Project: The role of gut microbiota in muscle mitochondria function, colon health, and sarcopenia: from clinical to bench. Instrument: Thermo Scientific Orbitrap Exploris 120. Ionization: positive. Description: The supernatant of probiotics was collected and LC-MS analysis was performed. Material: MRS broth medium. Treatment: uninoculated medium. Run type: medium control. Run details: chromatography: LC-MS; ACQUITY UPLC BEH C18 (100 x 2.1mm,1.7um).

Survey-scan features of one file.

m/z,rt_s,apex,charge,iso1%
728.5,18,1.1e7,-,-
685.0,18,1.1e7,-,-
680.5,18,9.5e6,-,-
658.5,18,8.9e6,-,-
696.5,19,7.7e7,-,-
780.5,19,4.8e7,1,48
824.6,19,4.1e7,1,46
665.5,19,2.5e7,1,40
643.5,19,2.4e7,1,44
751.5,19,2.3e7,1,57
737.5,19,2.0e7,-,-
622.0,19,1.0e7,-,-
784.6,20,6.2e7,1,40
828.6,20,5.8e7,1,43
575.4,20,5.7e7,1,20
553.4,20,5.3e7,1,26
872.6,20,5.1e7,1,40
783.0,20,4.3e7,-,-
531.4,20,3.7e7,1,35
553.9,20,3.7e7,-,-
916.7,20,3.7e7,1,41
575.9,20,3.0e7,1,16
531.9,20,3.0e7,-,-
868.6,20,3.0e7,-,-
912.6,20,2.9e7,1,63
956.6,20,2.7e7,1,65
597.9,20,2.6e7,-,-
960.7,20,2.4e7,1,51
533.4,20,2.1e7,1,23
694.5,20,2.1e7,1,45
511.4,20,1.9e7,-,-
555.4,20,1.8e7,-,-
533.9,20,1.6e7,-,-
1000.7,20,1.5e7,1,72
555.9,20,1.5e7,-,-
509.9,20,1.4e7,-,-
1044.7,20,1.2e7,-,-
511.9,20,1.2e7,-,-
489.4,20,9.8e6,1,31
790.5,20,9.1e6,-,-
510.4,20,9.0e6,-,-
800.6,20,8.7e6,-,-
740.0,20,8.6e6,-,-
834.6,20,8.6e6,-,-
848.6,20,6.3e7,1,54
782.5,20,6.1e7,1,37
804.5,20,6.0e7,1,54
805.0,20,5.7e7,1,23
826.5,20,5.4e7,-,-
827.0,20,5.3e7,-,-
849.1,20,4.8e7,1,28
870.6,20,4.8e7,1,56
761.0,20,4.6e7,1,19
760.5,20,4.5e7,1,40
892.6,20,4.5e7,1,47
871.1,20,4.1e7,1,27
597.4,20,4.0e7,1,32
738.5,20,3.8e7,1,47
893.1,20,3.7e7,1,28
914.6,20,3.5e7,1,48
958.7,20,3.1e7,1,67
936.6,20,2.9e7,1,62
937.2,20,2.6e7,1,30
1002.7,20,2.6e7,1,54
716.5,20,2.5e7,1,43
915.1,20,2.5e7,1,28
615.7,20,2.4e7,1,16
733.5,20,2.3e7,1,32
1003.2,20,2.2e7,1,44
717.0,20,1.8e7,-,-
762.9,20,1.8e7,1,18
762.5,20,1.8e7,1,37
601.1,20,1.6e7,-,-
631.1,20,1.5e7,-,-
1024.7,20,1.4e7,1,87
1068.7,20,1.0e7,1,80
945.7,20,1.0e7,-,-
835.5,20,9.7e6,-,-
791.5,20,8.6e6,-,-
645.1,21,3.1e7,-,-
630.7,21,3.1e7,-,-
645.4,21,3.1e7,-,-
981.2,21,2.8e7,1,35
630.4,21,2.8e7,1,29
959.2,21,2.7e7,1,28
660.1,21,2.6e7,-,-
748.2,21,2.5e7,-,-
718.8,21,2.5e7,1,24
980.7,21,2.3e7,1,70
659.8,21,2.3e7,1,40
660.4,21,2.2e7,-,-
733.2,21,2.1e7,1,48
674.4,21,2.1e7,1,36
616.1,21,2.0e7,1,18
1025.2,21,2.0e7,1,32
674.8,21,2.0e7,-,-
704.2,21,2.0e7,-,-
703.8,21,2.0e7,1,48
718.5,21,1.9e7,1,50
747.8,21,1.8e7,1,40
719.2,21,1.8e7,-,-
689.5,21,1.6e7,-,-
777.5,21,1.6e7,-,-
748.5,21,1.6e7,-,-
645.8,21,1.6e7,-,-
1046.7,21,1.6e7,1,51
675.1,21,1.4e7,-,-
601.7,21,1.3e7,-,-
601.4,21,1.3e7,-,-
1069.2,21,1.3e7,-,-
1047.2,21,1.3e7,1,33
733.8,21,1.2e7,-,-
586.4,21,1.2e7,-,-
689.1,21,1.2e7,1,56
813.5,21,1.1e7,-,-
777.2,21,1.1e7,1,40
689.8,21,1.1e7,-,-
704.5,21,1.0e7,-,-
792.2,21,9.9e6,1,37
641.9,21,9.7e6,-,-
946.2,21,9.5e6,-,-
791.9,21,9.1e6,-,-
847.5,21,8.6e6,-,-
616.4,21,8.5e6,-,-
421.3,23,2.0e7,1,11
399.2,23,1.9e7,-,-
443.3,23,1.7e7,-,-
736.4,24,2.7e7,-,-
652.4,24,1.6e7,-,-
465.3,24,1.3e7,-,-
784.6,24,2.2e7,-,-
828.6,25,3.3e7,1,46
912.6,25,1.9e7,-,-
487.3,25,1.4e7,-,-
509.4,26,6.8e7,1,24
872.6,26,5.7e7,1,45
509.9,26,4.0e7,-,-
956.6,26,3.3e7,1,58
1000.7,26,3.2e7,1,52
169.1,26,1.9e7,-,-
1055.7,26,9.2e6,-,-
1077.3,26,8.8e6,1,50
553.4,26,1.4e8,1,22
531.4,26,1.0e8,1,22
553.9,26,8.0e7,-,-
511.4,26,6.6e7,-,-
531.9,26,5.6e7,-,-
916.7,26,4.7e7,1,52
511.9,26,4.2e7,-,-
870.6,26,3.9e7,1,55
871.1,26,3.5e7,1,27
848.6,26,2.9e7,1,56
489.4,26,2.8e7,-,-
849.1,26,2.5e7,1,30
826.6,26,1.9e7,1,63
827.1,26,1.5e7,-,-
1044.7,26,1.4e7,1,53
517.3,26,1.3e7,-,-
1048.7,26,1.0e7,-,-
1088.7,26,1.0e7,1,58
575.4,27,1.0e8,1,28
597.4,27,9.8e7,1,31
619.4,27,7.1e7,1,31
937.2,27,7.0e7,1,26
597.9,27,6.8e7,-,-
575.9,27,6.6e7,-,-
110.1,27,6.5e7,1,7
915.1,27,6.3e7,-,-
936.7,27,5.8e7,1,70
533.4,27,5.7e7,-,-
914.6,27,5.5e7,1,64
555.4,27,5.3e7,-,-
619.9,27,5.2e7,-,-
892.6,27,4.4e7,1,64
577.4,27,4.3e7,-,-
893.1,27,3.8e7,1,31
901.6,27,1.8e7,1,54
924.1,27,1.5e7,-,-
922.6,27,1.5e7,-,-
562.4,27,1.4e7,-,-
901.1,27,1.4e7,1,84
931.6,27,1.3e7,1,61
879.6,27,1.3e7,-,-
175.1,27,1.3e7,-,-
935.6,27,1.2e7,-,-
900.6,27,1.2e7,-,-
561.4,27,1.1e7,-,-
887.6,27,1.1e7,1,67
584.4,27,1.1e7,-,-
878.6,27,1.0e7,-,-
857.6,27,9.6e6,1,39
879.1,27,9.6e6,-,-
880.1,27,9.5e6,-,-
858.1,27,9.2e6,-,-
856.6,27,9.1e6,-,-
930.6,27,8.5e6,-,-
980.7,28,7.6e7,1,59
981.2,28,7.5e7,1,24
958.7,28,7.5e7,1,74
1003.2,28,7.0e7,1,28
